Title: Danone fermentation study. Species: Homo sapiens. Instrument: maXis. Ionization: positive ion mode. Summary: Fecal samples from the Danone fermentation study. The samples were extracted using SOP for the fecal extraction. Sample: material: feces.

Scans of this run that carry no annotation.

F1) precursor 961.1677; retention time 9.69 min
679.4607,4
957.1755,4
957.6719,6
958.0049,4
958.1892,10
958.3322,6
958.6960,16
959.1877,12
959.6548,23
961.1700,100

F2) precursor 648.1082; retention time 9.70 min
115.0737,4
117.0907,10
175.1323,4
186.1248,7
215.1433,4
247.8305,4
337.1052,100
338.1089,12
646.4534,6
648.1086,99

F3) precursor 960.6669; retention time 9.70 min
233.1768,2
679.4609,3
795.5429,2
911.6224,2
957.1685,4
957.6777,4
958.1813,11
958.3255,2
958.6964,14
960.6685,100

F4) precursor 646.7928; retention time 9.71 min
81.0313,15
117.0914,11
186.1223,7
215.1478,11
233.1778,11
273.1868,7
337.1039,100
338.1075,9
409.2680,9
646.7845,7

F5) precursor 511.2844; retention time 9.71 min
142.9388,100
160.9484,14
254.2468,60
255.2514,14
271.2757,10
281.2988,10
282.2791,56
283.2817,19
508.5829,17
509.5090,43

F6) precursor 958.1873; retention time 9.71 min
101.0976,17
117.0910,34
233.1735,15
337.1012,15
389.2488,20
563.3768,15
679.4564,28
795.5516,15
956.2151,17
958.1948,100

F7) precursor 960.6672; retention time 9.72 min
87.0443,3
117.0904,4
175.1341,3
505.3505,3
621.4070,3
679.4661,3
957.6769,5
958.1892,21
958.6926,22
960.6660,100

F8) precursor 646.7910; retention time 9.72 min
81.0313,12
115.0760,12
117.0900,15
186.1223,11
215.1430,11
267.1781,18
337.1049,100
389.2477,11
447.2931,9
505.3342,9

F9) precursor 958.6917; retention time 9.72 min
81.0303,19
117.0921,22
505.3351,19
563.3702,21
679.4705,23
795.5506,19
853.5837,17
911.6354,23
957.1849,17
958.6882,100

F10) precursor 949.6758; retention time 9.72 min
87.0444,25
99.0798,24
117.0896,52
175.1335,29
679.4579,26
911.6260,23
945.6402,85
946.1425,100
946.6394,64
947.1633,26

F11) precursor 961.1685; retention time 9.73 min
117.0900,3
621.4202,2
737.5055,2
795.5498,3
957.6641,4
958.1901,19
958.6913,21
959.1899,10
959.6672,14
961.1669,100

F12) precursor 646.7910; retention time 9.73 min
81.0302,14
117.0919,23
215.1485,13
247.8322,21
286.8604,17
302.2073,11
337.1052,100
389.2537,13
621.4283,11
646.7891,17

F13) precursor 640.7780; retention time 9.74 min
117.0900,59
175.1281,39
247.8295,85
337.1014,42
380.2491,42
447.2887,45
637.4329,64
638.0966,78
638.4261,100
638.7615,67

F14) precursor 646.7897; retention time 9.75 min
117.0899,29
175.1320,14
186.1250,15
215.1416,17
247.8276,14
267.1752,20
273.1867,17
305.8747,15
337.1035,100
505.3352,14

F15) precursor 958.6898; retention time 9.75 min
117.0883,18
447.2962,15
505.3303,18
621.4162,19
679.4631,27
737.5052,18
853.5850,14
854.5834,15
911.6274,17
958.6862,100

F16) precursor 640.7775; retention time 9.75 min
81.0309,71
117.0911,100
175.1334,60
215.1408,89
233.1734,90
273.1887,74
389.2501,99
505.3341,52
638.0822,71
638.4292,94

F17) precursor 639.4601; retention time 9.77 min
87.0434,42
117.0901,100
233.1721,44
247.8274,56
380.2441,45
389.2521,43
447.2935,48
496.3243,59
505.3301,43
637.1836,42

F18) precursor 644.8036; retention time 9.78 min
99.0793,67
117.0913,100
215.1448,77
247.8287,72
273.1895,60
305.8696,63
409.2657,58
447.2921,72
467.3126,73
505.3352,60

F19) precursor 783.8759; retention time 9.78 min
87.0430,6
186.1257,6
438.2918,6
496.3294,7
679.4498,7
781.2096,9
781.5366,19
781.8823,18
782.2195,26
783.8720,100

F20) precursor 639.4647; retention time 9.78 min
117.0910,61
175.1315,62
186.1220,65
267.1765,86
351.2235,57
447.2946,100
505.3321,70
636.9271,74
637.1928,61
637.4382,58

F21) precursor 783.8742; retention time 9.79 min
81.0313,7
87.0426,13
99.0816,8
117.0902,9
496.3290,7
781.2021,7
781.5402,11
781.8871,18
782.2084,19
783.8697,100

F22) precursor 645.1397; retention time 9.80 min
81.0301,62
117.0896,82
186.1246,73
247.8300,77
305.8714,52
389.2549,67
447.2920,100
505.3341,69
563.3753,71
621.4168,84

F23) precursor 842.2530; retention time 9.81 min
87.0451,11
337.1055,9
467.3119,15
679.4567,10
737.4988,12
838.6207,10
839.9290,20
840.2709,36
840.5920,12
842.2546,100

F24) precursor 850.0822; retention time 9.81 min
99.0848,11
157.1189,16
826.5710,18
827.0632,17
827.5712,11
846.9075,12
847.0935,28
847.5963,26
848.0942,11
850.0747,100

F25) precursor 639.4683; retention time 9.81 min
99.0789,61
117.0913,59
233.1758,51
247.8274,100
267.1762,53
380.2469,47
409.2663,59
438.2929,53
447.2941,58
505.3338,59

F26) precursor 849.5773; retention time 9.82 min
157.1235,9
805.5230,6
826.5798,7
827.0800,5
845.5768,9
846.0844,7
847.0938,20
847.2349,6
847.5994,38
849.5748,100

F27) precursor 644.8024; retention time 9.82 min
99.0803,75
117.0900,93
247.8313,70
389.2487,63
438.2889,81
447.2932,82
467.3092,69
505.3355,100
563.3759,74
621.4199,72

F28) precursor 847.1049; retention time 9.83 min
157.1204,35
826.5778,14
842.5898,22
842.9245,74
843.2505,33
843.5606,52
844.0618,41
844.5721,100
845.0762,53
845.5840,31

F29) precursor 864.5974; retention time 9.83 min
786.0229,20
860.2582,19
860.5698,14
860.9176,28
861.2501,25
861.5934,17
861.9222,14
862.1109,18
862.6152,14
864.6024,100

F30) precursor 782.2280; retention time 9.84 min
87.0440,100
117.0889,51
175.1313,54
467.3133,53
525.3471,51
621.4155,43
779.5071,83
779.5424,98
779.8893,45
780.5665,70

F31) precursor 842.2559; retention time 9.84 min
87.0444,11
117.0917,8
157.1217,6
337.1040,8
496.3293,7
679.4532,7
839.9294,21
840.2640,30
840.6005,24
842.2550,100

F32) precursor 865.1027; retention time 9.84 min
337.1085,9
842.2576,8
860.9268,24
861.2508,17
861.5982,16
862.1127,16
862.6279,9
863.1371,9
863.5690,18
865.0995,100

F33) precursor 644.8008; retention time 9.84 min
117.0905,61
186.1232,56
305.8689,59
389.2560,53
409.7711,60
447.2900,100
467.3099,75
505.3352,90
563.3817,93
621.4204,86

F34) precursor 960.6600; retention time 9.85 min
87.0438,3
621.4174,3
679.4625,2
737.5016,2
795.5446,2
957.1696,7
957.6682,8
958.1852,17
958.6921,16
960.6660,100

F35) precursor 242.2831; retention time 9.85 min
83.0845,5
104.8897,6
105.1378,5
107.9612,4
133.9797,6
170.9540,4
179.9772,4
220.9967,5
230.9894,4
242.2855,100

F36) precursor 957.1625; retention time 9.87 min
87.0436,49
99.0800,34
117.0892,26
447.2921,32
621.4169,29
679.4576,25
737.4965,24
936.6388,37
937.1425,45
957.1586,100

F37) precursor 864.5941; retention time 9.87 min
101.0956,9
115.0742,10
860.2359,10
860.5784,16
860.9099,29
861.2547,16
861.5913,13
862.1294,12
862.6204,22
864.5975,100

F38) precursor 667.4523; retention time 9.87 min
115.0813,9
186.1223,11
273.1855,10
525.8463,9
648.1169,20
648.4443,11
649.1141,10
665.1307,13
665.9268,10
667.4569,100

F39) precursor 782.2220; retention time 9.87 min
87.0457,41
101.0966,31
117.0881,27
186.1243,33
286.8531,25
331.2061,25
525.3483,29
679.4487,25
779.5170,50
782.2200,100

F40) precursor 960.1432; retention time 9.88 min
87.0433,11
621.4168,4
737.5079,6
795.5385,5
853.5850,4
936.6384,5
957.1614,22
957.6636,30
958.1827,38
960.1425,100

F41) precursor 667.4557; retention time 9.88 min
87.0448,9
117.0893,11
244.1685,8
302.2039,7
325.1964,7
365.1302,9
648.1134,11
648.4370,8
664.4670,8
667.4523,100

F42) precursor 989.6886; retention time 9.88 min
337.1030,6
679.4352,7
789.2755,6
901.6224,7
960.1630,10
960.6443,7
961.1564,11
987.2122,18
987.6945,11
989.6852,100

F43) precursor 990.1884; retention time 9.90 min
337.1111,12
959.6388,9
960.1449,7
986.1949,14
986.7061,9
987.2160,12
987.7083,21
988.2134,9
988.6777,50
990.1859,100

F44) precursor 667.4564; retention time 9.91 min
81.0304,5
101.0953,5
117.0901,10
186.1262,5
215.1415,6
273.1845,5
302.2133,5
305.8697,4
665.8067,8
667.4567,100

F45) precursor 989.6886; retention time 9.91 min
175.1316,5
337.1015,4
621.4155,5
961.1680,4
966.1810,3
985.7267,4
986.1779,3
987.2166,15
987.7117,23
989.6896,100

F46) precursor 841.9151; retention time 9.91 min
87.0416,7
383.2691,4
438.2880,6
525.3450,6
583.8918,7
783.8798,5
795.5436,6
839.9290,20
840.2667,23
841.9205,100

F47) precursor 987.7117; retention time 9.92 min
337.1160,18
365.1225,15
621.4218,16
737.5191,15
853.5752,18
901.5841,29
984.7494,17
985.7352,25
986.2102,30
987.7116,100

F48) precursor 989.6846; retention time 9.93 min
233.1722,3
302.2133,3
737.5068,5
795.5546,4
970.6846,3
986.1990,6
986.7052,5
987.2094,14
987.7164,19
989.6861,100

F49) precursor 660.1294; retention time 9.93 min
175.1335,37
186.1219,30
233.1721,22
247.8238,28
248.1620,18
657.1011,19
657.4330,42
657.7759,100
658.1116,60
658.4441,42

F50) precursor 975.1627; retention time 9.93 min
115.0778,18
117.0910,12
157.1214,15
215.1467,16
952.1769,14
972.1754,19
972.7062,12
973.1756,17
973.6539,36
975.1602,100

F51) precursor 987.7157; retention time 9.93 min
81.0324,22
117.0900,55
563.3785,19
679.4801,30
796.5587,28
853.5883,16
911.6379,29
985.2275,20
986.1990,57
987.7043,100

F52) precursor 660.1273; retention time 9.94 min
117.0895,55
233.1761,17
306.2101,18
398.2731,17
447.2891,18
496.8301,18
657.4413,100
657.7723,66
658.1082,60
658.4535,19

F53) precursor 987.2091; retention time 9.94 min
117.0894,33
447.2999,18
505.3379,24
506.3326,20
563.3724,35
622.4315,19
737.5013,27
853.5838,31
984.7300,26
987.2032,100

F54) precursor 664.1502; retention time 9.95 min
99.0816,48
117.0908,100
175.1314,66
215.1442,72
247.8285,51
267.1780,56
305.8662,46
306.2036,58
447.2862,77
621.4224,51

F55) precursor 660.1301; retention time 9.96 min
117.0904,41
233.1719,29
247.8275,27
305.8729,23
447.3062,24
496.3343,25
505.3311,26
657.4464,76
657.7737,100
658.1095,77

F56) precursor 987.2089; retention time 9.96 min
87.0432,32
99.0812,30
117.0920,28
175.1320,53
447.2926,27
563.3777,23
679.4553,31
737.5120,34
853.5941,24
987.2040,100

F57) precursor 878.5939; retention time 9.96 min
337.1115,8
583.4034,8
855.5912,14
874.1083,9
874.5742,8
875.1000,21
876.1177,28
876.6069,9
876.9774,8
878.5926,100

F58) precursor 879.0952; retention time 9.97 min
81.0274,8
305.8267,7
429.2740,8
855.5952,10
856.0929,31
874.5986,8
876.1078,23
876.6217,31
877.1160,27
879.0940,100

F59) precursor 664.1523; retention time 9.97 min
81.0309,97
117.0914,80
233.1750,71
267.1790,100
273.1859,83
305.8701,83
389.2478,69
447.2927,98
505.3335,79
621.4233,75

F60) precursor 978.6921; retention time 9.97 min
117.0891,30
175.1313,33
302.2060,20
447.3022,25
737.4823,25
974.6593,93
975.1659,100
975.6649,100
976.1784,28
976.6760,23
